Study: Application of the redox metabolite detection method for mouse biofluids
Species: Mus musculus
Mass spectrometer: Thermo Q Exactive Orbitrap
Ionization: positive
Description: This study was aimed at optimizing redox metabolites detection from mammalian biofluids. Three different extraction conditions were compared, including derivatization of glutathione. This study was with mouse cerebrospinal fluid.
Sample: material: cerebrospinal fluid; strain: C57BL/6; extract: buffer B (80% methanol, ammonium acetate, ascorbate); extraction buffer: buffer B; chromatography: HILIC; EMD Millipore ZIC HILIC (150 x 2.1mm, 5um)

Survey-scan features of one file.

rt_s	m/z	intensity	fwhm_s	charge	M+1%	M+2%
459	143.081	4.9e4	32	-	-	-
459	171.076	3.9e4	47	-	-	-
459	208.191	2.9e4	17	-	-	-
459	185.117	2.8e4	111	-	-	-
459	172.141	2.5e4	60	-	-	-
459	153.066	2.4e4	14	-	-	-
459	224.185	2.3e4	17	-	-	-
459	305.303	2.2e4	9	-	-	-
459	760.218	2.0e4	17	-	-	-
459	187.144	1.9e4	12	-	-	-
461	124.897	3.5e4	21	-	-	-
461	293.972	2.5e4	8	-	-	-
461	173.118	2.1e4	8	-	-	-
461	126.055	2.0e4	24	-	-	-
461	100.039	1.9e4	21	-	-	-
462	173.154	2.8e4	8	-	-	-
464	185.159	3.9e4	50	-	-	-
464	202.071	3.7e4	20	-	-	-
464	212.055	2.5e4	8	-	-	-
465	146.081	7.0e4	21	-	-	-
465	229.154	5.3e4	18	-	-	-
465	685.202	2.8e4	16	-	-	-
465	197.154	2.3e4	12	-	-	-
467	82.945	3.4e4	12	-	-	-
467	126.895	2.9e4	23	-	-	-
467	222.097	2.8e4	30	-	-	-
467	79.021	2.7e4	15	-	-	-
467	279.180	2.6e4	39	-	-	-
467	159.065	2.1e4	11	-	-	-
467	168.150	1.9e4	20	-	-	-
468	161.092	6.0e4	18	-	-	-
468	182.033	4.1e4	36	-	-	-
468	221.074	2.5e4	11	-	-	-
470	80.948	8.0e4	17	-	-	-
470	396.051	3.0e4	12	-	-	-
470	123.080	2.9e4	78	-	-	-
470	135.080	2.6e4	47	-	-	-
470	140.107	2.5e4	54	-	-	-
470	296.925	2.4e4	8	-	-	-
470	904.828	2.3e4	24	-	-	-
470	129.102	1.8e4	11	-	-	-
471	128.034	3.3e4	25	-	-	-
471	222.085	3.1e4	13	-	-	-
473	715.063	6.2e4	21	-	-	-
473	98.984	5.5e4	116	-	-	-
473	247.056	5.4e4	30	-	-	-
473	338.049	4.9e4	16	-	-	-
473	155.010	4.8e4	15	-	-	-
473	198.010	4.6e4	24	-	-	-
473	173.092	3.8e4	18	-	-	-
473	372.318	3.0e4	20	-	-	-
473	218.113	2.6e4	10	-	-	-
474	167.045	6.6e4	13	-	-	-
474	155.045	4.8e4	21	-	-	-
474	283.985	4.4e4	31	-	-	-
474	340.047	4.3e4	18	-	-	-
474	137.035	4.1e4	12	-	-	-
474	355.284	3.4e4	157	-	-	-
476	713.066	8.7e4	19	-	-	-
476	258.044	4.9e4	30	-	-	-
476	177.043	3.6e4	15	-	-	-
476	448.349	3.1e4	77	-	-	-
476	141.066	2.8e4	27	-	-	-
476	496.420	2.3e4	25	-	-	-
476	179.040	2.3e4	16	-	-	-
477	250.086	6.6e4	258	-	-	-
477	154.056	6.1e4	15	-	-	-
477	180.087	2.8e4	18	-	-	-
479	240.142	4.0e4	217	-	-	-
479	173.056	3.4e4	21	-	-	-
479	204.009	3.3e4	16	-	-	-
479	139.075	2.8e4	62	-	-	-
479	601.522	2.6e4	56	-	-	-
479	226.097	2.4e4	38	-	-	-
479	319.078	2.3e4	12	-	-	-
480	146.117	7.6e4	16	-	-	-
480	232.081	6.9e4	19	-	-	-
480	214.071	4.2e4	24	-	-	-
480	340.267	4.1e4	56	-	-	-
480	186.185	4.0e4	271	-	-	-
480	717.059	3.8e4	19	-	-	-
480	138.091	3.2e4	51	-	-	-
480	279.118	3.0e4	19	-	-	-
480	214.099	3.0e4	24	-	-	-
480	476.322	3.0e4	18	-	-	-
480	285.046	2.9e4	13	-	-	-
480	112.076	2.9e4	19	-	-	-
480	455.058	2.8e4	13	-	-	-
480	444.056	2.5e4	12	-	-	-
480	126.103	2.4e4	15	-	-	-
480	239.102	2.2e4	44	-	-	-
480	483.408	1.9e4	10	-	-	-
482	77.027	5.2e4	15	-	-	-
482	341.004	4.4e4	16	-	-	-
482	297.048	4.1e4	19	-	-	-
482	535.265	3.5e4	84	-	-	-
482	196.045	3.0e4	13	-	-	-
482	217.154	2.9e4	16	-	-	-
482	333.299	2.8e4	83	-	-	-
482	709.071	2.6e4	16	-	-	-
482	239.128	2.4e4	15	-	-	-
482	346.016	2.1e4	12	-	-	-
483	314.053	6.3e4	13	-	-	-
483	319.022	6.2e4	12	-	-	-
483	711.069	5.8e4	19	-	-	-
483	257.044	5.2e4	24	-	-	-
483	174.992	4.9e4	36	-	-	-
483	200.040	3.5e4	33	-	-	-
483	109.101	2.6e4	119	-	-	-
483	153.040	2.6e4	7	-	-	-
483	355.116	2.0e4	33	-	-	-
485	297.039	8.4e4	18	-	-	-
485	210.023	8.2e4	21	-	-	-
485	216.018	7.5e4	27	-	-	-
485	336.077	7.0e4	21	-	-	-
485	162.998	7.0e4	31	-	-	-
485	324.034	6.5e4	16	-	-	-
485	216.031	6.2e4	16	-	-	-
485	173.066	5.1e4	12	-	-	-
485	174.071	4.3e4	13	-	-	-
485	332.064	4.2e4	10	-	-	-
485	469.048	4.1e4	21	-	-	-
485	505.032	3.8e4	22	-	-	-
485	404.236	3.5e4	35	-	-	-
485	285.200	3.5e4	127	-	-	-
485	405.299	3.4e4	107	-	-	-
485	78.036	3.2e4	15	-	-	-
485	235.030	3.0e4	15	-	-	-
485	193.046	3.0e4	16	-	-	-
485	99.055	2.9e4	10	-	-	-
485	244.118	2.8e4	56	-	-	-
485	277.179	2.6e4	31	-	-	-
485	336.105	2.5e4	47	-	-	-
485	107.065	2.3e4	9	-	-	-
485	293.195	2.0e4	15	-	-	-
486	347.013	7.0e4	18	-	-	-
486	325.128	5.8e4	15	-	-	-
486	281.067	5.5e4	15	-	-	-
486	649.047	4.1e4	24	-	-	-
486	337.019	4.1e4	13	-	-	-
486	238.180	3.7e4	25	-	-	-
486	252.123	3.2e4	203	-	-	-
486	477.032	2.6e4	13	-	-	-
486	241.067	2.5e4	16	-	-	-
486	144.175	2.5e4	48	-	-	-
486	262.143	2.2e4	25	-	-	-
488	359.001	6.0e4	15	-	-	-
488	262.003	3.1e4	19	-	-	-
488	197.090	2.9e4	18	-	-	-
488	655.064	2.8e4	18	-	-	-
488	156.984	2.6e4	7	-	-	-
488	174.998	2.4e4	15	-	-	-
489	355.001	5.9e4	25	-	-	-
489	443.001	5.0e4	30	-	-	-
489	193.002	4.7e4	44	-	-	-
489	153.091	4.5e4	143	-	-	-
489	172.097	4.1e4	89	-	-	-
489	259.092	4.0e4	15	-	-	-
489	154.086	3.7e4	51	-	-	-
489	447.065	3.7e4	15	-	-	-
489	107.070	3.5e4	21	-	-	-
489	294.122	2.8e4	24	-	-	-
489	128.071	2.8e4	33	-	-	-
491	708.487	5.0e4	33	-	-	-
491	633.070	3.9e4	24	-	-	-
492	177.088	6.1e4	17	-	-	-
492	614.482	5.0e4	83	-	-	-
492	203.139	4.8e4	12	-	-	-
492	168.077	4.6e4	18	-	-	-
492	170.118	2.8e4	140	-	-	-
492	358.201	2.7e4	17	-	-	-
492	665.465	2.6e4	39	-	-	-
492	236.059	2.4e4	9	-	-	-
492	173.119	2.3e4	15	-	-	-
492	224.084	2.2e4	9	-	-	-
492	173.154	1.8e4	8	-	-	-
494	331.077	4.0e4	15	-	-	-
494	270.217	2.3e4	8	-	-	-
495	396.985	7.1e4	14	-	-	-
495	276.144	6.3e4	15	-	-	-
495	293.063	3.4e4	11	-	-	-
495	395.016	2.8e4	12	-	-	-
495	140.126	2.3e4	14	-	-	-
495	273.976	2.2e4	8	-	-	-
495	197.153	2.0e4	14	-	-	-
497	139.018	7.6e4	15	-	-	-
497	238.967	6.7e4	26	-	-	-
497	147.040	3.7e4	12	-	-	-
497	191.128	2.4e4	9	-	-	-
497	208.191	2.3e4	36	-	-	-
497	398.983	1.9e4	11	-	-	-
498	262.128	3.7e4	12	-	-	-
498	124.039	3.4e4	69	-	-	-
498	115.112	3.2e4	84	-	-	-
498	332.999	2.5e4	21	-	-	-
498	273.253	2.5e4	29	-	-	-
498	236.014	2.4e4	8	-	-	-
498	123.080	2.2e4	24	-	-	-
498	449.293	2.2e4	12	-	-	-
498	165.113	2.1e4	29	-	-	-
